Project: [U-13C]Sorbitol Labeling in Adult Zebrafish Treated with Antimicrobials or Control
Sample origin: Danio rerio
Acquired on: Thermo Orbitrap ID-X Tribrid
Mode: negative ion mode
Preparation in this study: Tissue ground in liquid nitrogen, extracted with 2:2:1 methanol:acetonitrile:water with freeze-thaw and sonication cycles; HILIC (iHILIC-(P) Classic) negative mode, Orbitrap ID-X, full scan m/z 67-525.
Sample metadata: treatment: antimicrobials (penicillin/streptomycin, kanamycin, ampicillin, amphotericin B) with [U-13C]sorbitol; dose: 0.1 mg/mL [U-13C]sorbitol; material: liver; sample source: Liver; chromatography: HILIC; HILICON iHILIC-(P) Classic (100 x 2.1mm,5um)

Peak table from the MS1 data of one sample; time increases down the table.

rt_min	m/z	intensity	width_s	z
0.08	172.063	5.0e3	2	-
0.09	123.902	1.1e5	4	-
0.09	125.900	5.0e4	2	-
0.09	116.934	1.6e4	2	-
0.09	147.946	9.1e3	8	-
0.09	167.937	7.5e3	2	-
0.09	170.950	6.4e3	2	-
0.09	127.897	6.1e3	4	-
0.09	140.938	4.7e3	2	-
0.09	214.832	4.0e3	2	-
0.09	95.025	3.8e3	22	-
0.10	156.991	1.0e5	7	1
0.10	125.900	3.4e4	4	-
0.10	295.191	7.0e3	11	1
0.10	109.942	4.9e3	3	-
0.10	139.938	3.7e3	4	-
0.11	80.975	5.6e3	4	-
0.11	168.989	5.4e3	12	-
0.11	212.979	4.8e3	13	-
0.11	123.056	4.8e3	4	-
0.11	265.147	3.3e3	5	-
0.12	68.996	6.2e4	5	-
0.12	194.905	5.7e3	50	-
0.12	85.029	3.8e3	19	-
0.13	120.038	1.7e4	5	-
0.13	311.169	4.2e3	7	-
0.13	151.043	4.0e3	6	-
0.14	121.029	9.2e3	54	-
0.14	113.989	5.0e3	19	-
0.14	163.985	4.8e3	16	1
0.14	96.960	4.4e3	10	-
0.16	158.939	6.9e3	42	-
0.17	116.929	1.0e5	15	1
0.18	248.973	1.2e4	35	-
0.18	135.895	9.1e3	31	-
0.18	112.999	6.4e3	5	-
0.18	212.980	3.3e3	3	-
0.19	157.123	7.6e4	53	-
0.19	125.900	1.2e4	10	-
0.19	118.918	5.7e3	16	-
0.19	127.001	5.5e3	17	-
0.19	87.045	3.7e3	36	-
0.20	143.108	1.4e4	50	1
0.21	101.061	1.0e4	64	-
0.21	88.041	4.0e3	8	-
0.22	68.996	5.5e4	4	-
0.22	136.892	3.6e4	13	1
0.22	141.020	1.3e4	42	-
0.22	112.987	1.1e4	11	-
0.22	105.989	8.9e3	13	-
0.22	146.969	5.7e3	30	-
0.22	98.025	4.9e3	19	-
0.22	143.021	4.1e3	31	-
0.25	96.970	4.4e4	7	-
0.26	132.900	3.2e3	12	-
0.26	109.041	3.2e3	8	-
0.27	156.998	4.3e3	13	-
0.28	117.929	4.6e3	38	-
0.29	89.024	6.9e4	15	-
0.31	158.126	4.1e3	53	-
0.33	123.902	3.2e4	48	-
0.33	143.991	8.2e3	64	-
0.39	101.025	7.5e3	3	-
0.40	96.970	5.2e4	23	-
0.40	136.892	3.0e4	7	-
0.40	82.041	4.8e3	5	-
0.41	151.043	5.7e3	5	-
0.42	156.999	3.3e3	2	-
0.43	117.929	3.3e3	7	-
0.49	99.020	7.6e3	31	-
0.49	116.934	4.2e3	37	-
0.49	151.043	3.4e3	4	-
0.50	155.005	3.7e3	30	-
0.50	134.866	3.4e3	5	-
0.53	161.913	1.2e4	39	-
0.54	141.019	1.5e4	5	-
0.54	112.987	1.3e4	3	-
0.54	146.970	4.5e3	2	-
0.54	124.984	4.1e3	45	-
0.56	114.936	8.7e3	5	-
0.57	136.892	2.9e4	21	-
0.58	182.989	6.6e4	31	-
0.61	87.003	3.5e3	65	-
0.62	130.087	1.6e4	64	-
0.62	124.040	4.0e3	49	-
0.63	231.943	3.9e3	56	-
0.67	114.936	8.8e3	11	-
0.68	111.020	3.5e3	3	-
0.71	73.030	4.7e4	65	-
0.71	101.024	9.7e3	62	-
0.76	120.038	2.6e4	21	-
0.76	76.970	6.5e3	37	-
0.76	151.043	5.1e3	11	-
0.77	117.019	4.4e3	28	-
0.78	146.969	5.0e3	56	-
0.82	88.004	3.8e3	11	-
0.87	76.970	6.8e3	20	-
0.88	114.936	7.1e3	13	-
0.90	115.040	5.1e3	62	-
0.91	87.045	3.6e3	14	-
0.93	87.009	7.8e3	62	-
0.93	121.944	3.3e3	21	-
0.95	119.947	1.0e4	45	-
0.95	121.031	4.9e3	21	-
0.96	151.043	5.5e3	14	-
0.97	116.072	9.0e3	60	-
0.98	89.024	7.6e4	24	-
0.98	94.981	7.5e4	65	-
0.99	132.868	5.6e3	65	-
1.00	112.052	2.2e4	45	1
1.00	102.056	5.5e3	41	-
1.01	121.031	4.3e3	4	-
1.02	116.929	4.1e4	6	-
1.02	99.006	3.9e3	64	-
1.05	116.972	4.1e3	34	-
1.06	114.936	9.2e3	8	-
1.07	87.045	3.2e3	2	-
1.08	112.988	3.8e3	10	-
1.09	88.004	5.8e3	64	-
1.10	88.040	1.1e4	6	-
1.10	99.020	9.4e3	36	-
1.10	128.035	8.0e3	63	-
1.11	121.031	4.3e3	8	-
1.12	103.040	2.2e4	60	-
1.12	142.020	1.9e4	15	-
1.14	135.971	3.5e3	8	-
1.15	182.989	1.0e5	11	-
1.15	356.171	8.8e3	4	1
1.15	160.935	3.8e3	4	-
1.16	270.101	1.6e4	9	1
1.16	217.003	1.4e4	68	-
1.16	156.001	8.0e3	58	-
1.16	243.009	6.6e3	51	-
1.16	143.035	6.1e3	68	-
1.16	154.087	3.6e3	11	-
1.17	413.270	4.0e4	5	1
1.17	489.277	1.3e4	4	1
1.17	495.315	1.2e4	4	1
1.17	498.930	9.3e3	4	-
1.17	294.179	5.2e3	8	-
1.17	399.254	4.2e3	5	-
1.18	525.325	2.3e4	4	1
1.18	507.315	1.5e4	4	1
1.18	96.168	1.0e4	3	-
1.18	96.167	9.6e3	3	-
1.18	775.528	6.2e3	4	1
1.18	429.264	5.1e3	5	-
1.18	96.280	3.7e3	3	-
1.19	465.304	2.2e4	4	1
1.19	701.512	6.7e3	4	1
1.19	817.502	4.4e3	4	-
1.19	771.497	3.4e3	5	-
1.20	298.943	4.0e4	5	-
1.20	317.139	7.1e3	5	-
1.20	352.213	6.7e3	5	-
1.20	441.225	4.7e3	6	-
1.20	199.170	3.6e3	12	-
1.20	321.210	3.3e3	3	-
1.21	773.533	2.7e4	4	1
1.21	699.497	1.5e4	5	1
1.21	319.158	7.5e3	4	-
1.21	409.369	6.9e3	3	-
1.21	543.336	6.5e3	4	1
1.21	285.116	5.7e3	4	-
1.21	723.478	5.4e3	2	2
1.21	731.501	4.3e3	3	-
1.21	737.493	3.9e3	2	-
1.21	481.299	3.8e3	3	-
1.21	541.320	3.8e3	4	-
1.21	353.215	3.8e3	4	-
1.21	353.200	3.8e3	4	-
1.21	724.987	3.7e3	3	-
1.21	729.486	3.3e3	2	-
1.22	719.466	8.2e4	4	1
1.22	747.497	6.0e4	4	1
1.22	383.353	3.6e4	4	1
1.22	381.337	1.9e4	4	1
1.22	747.518	1.6e4	5	1
1.22	723.520	1.5e4	4	1
1.22	745.481	1.5e4	4	1
1.22	725.535	1.5e4	4	1
1.22	771.518	1.3e4	4	1
1.22	723.497	1.2e4	5	-
1.22	743.465	1.1e4	4	-
1.22	703.471	9.8e3	4	1
1.22	697.505	8.6e3	3	-
1.22	733.481	7.8e3	3	1
1.22	397.368	7.7e3	5	1
1.22	697.481	7.1e3	3	1
1.22	590.388	6.6e3	4	-
1.22	745.503	5.5e3	3	-
1.22	446.349	4.6e3	2	-
1.23	699.520	5.8e4	3	1
1.23	651.520	3.3e4	3	1
1.23	355.322	2.8e4	3	1
1.23	369.337	2.5e4	4	-
1.23	249.149	2.0e4	4	-
1.23	703.552	1.9e4	3	1
1.23	675.520	1.9e4	3	1
1.23	727.551	1.9e4	3	1
